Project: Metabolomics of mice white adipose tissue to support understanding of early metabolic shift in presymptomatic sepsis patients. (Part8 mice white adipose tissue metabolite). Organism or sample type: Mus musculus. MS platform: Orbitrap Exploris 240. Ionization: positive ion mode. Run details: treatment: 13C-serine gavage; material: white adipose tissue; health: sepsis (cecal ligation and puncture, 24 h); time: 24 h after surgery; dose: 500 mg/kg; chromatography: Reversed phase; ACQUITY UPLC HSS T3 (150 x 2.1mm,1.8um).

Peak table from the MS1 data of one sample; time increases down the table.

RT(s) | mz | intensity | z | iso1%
411 | 703.140 | 2.5e5 | - | -
411 | 142.123 | 2.0e5 | - | -
411 | 788.073 | 2.0e5 | - | -
411 | 937.349 | 2.0e5 | - | -
411 | 135.080 | 1.6e5 | - | -
411 | 271.116 | 1.5e5 | - | -
411 | 203.128 | 1.5e5 | - | -
411 | 788.409 | 1.4e5 | - | -
411 | 132.102 | 8.1e4 | - | -
411 | 867.208 | 8.6e5 | - | -
411 | 867.319 | 7.6e5 | - | -
411 | 867.542 | 6.0e5 | - | -
411 | 733.713 | 4.8e5 | 3 | 121
411 | 709.900 | 4.3e5 | - | -
411 | 709.719 | 4.0e5 | - | -
411 | 867.655 | 3.4e5 | - | -
411 | 232.154 | 3.3e5 | - | -
411 | 709.991 | 3.2e5 | - | -
411 | 800.731 | 3.1e5 | - | -
411 | 703.266 | 3.0e5 | - | -
411 | 800.983 | 2.9e5 | - | -
411 | 211.133 | 2.2e5 | - | -
411 | 214.144 | 2.1e5 | - | -
411 | 742.420 | 2.1e5 | - | -
411 | 154.123 | 1.3e5 | - | -
411 | 786.383 | 1.1e5 | - | -
411 | 118.979 | 1.1e5 | - | -
411 | 146.081 | 9.9e4 | - | -
411 | 173.961 | 8.9e4 | - | -
411 | 102.128 | 8.3e4 | - | -
412 | 780.589 | 9.0e5 | - | -
412 | 780.889 | 8.0e5 | - | -
412 | 780.689 | 7.9e5 | 2 | 47
412 | 194.115 | 7.5e5 | - | -
412 | 867.431 | 7.1e5 | - | -
412 | 173.117 | 6.5e5 | - | -
412 | 362.211 | 5.7e5 | - | -
412 | 780.488 | 4.8e5 | - | -
412 | 709.808 | 4.3e5 | - | -
412 | 786.085 | 3.8e5 | - | -
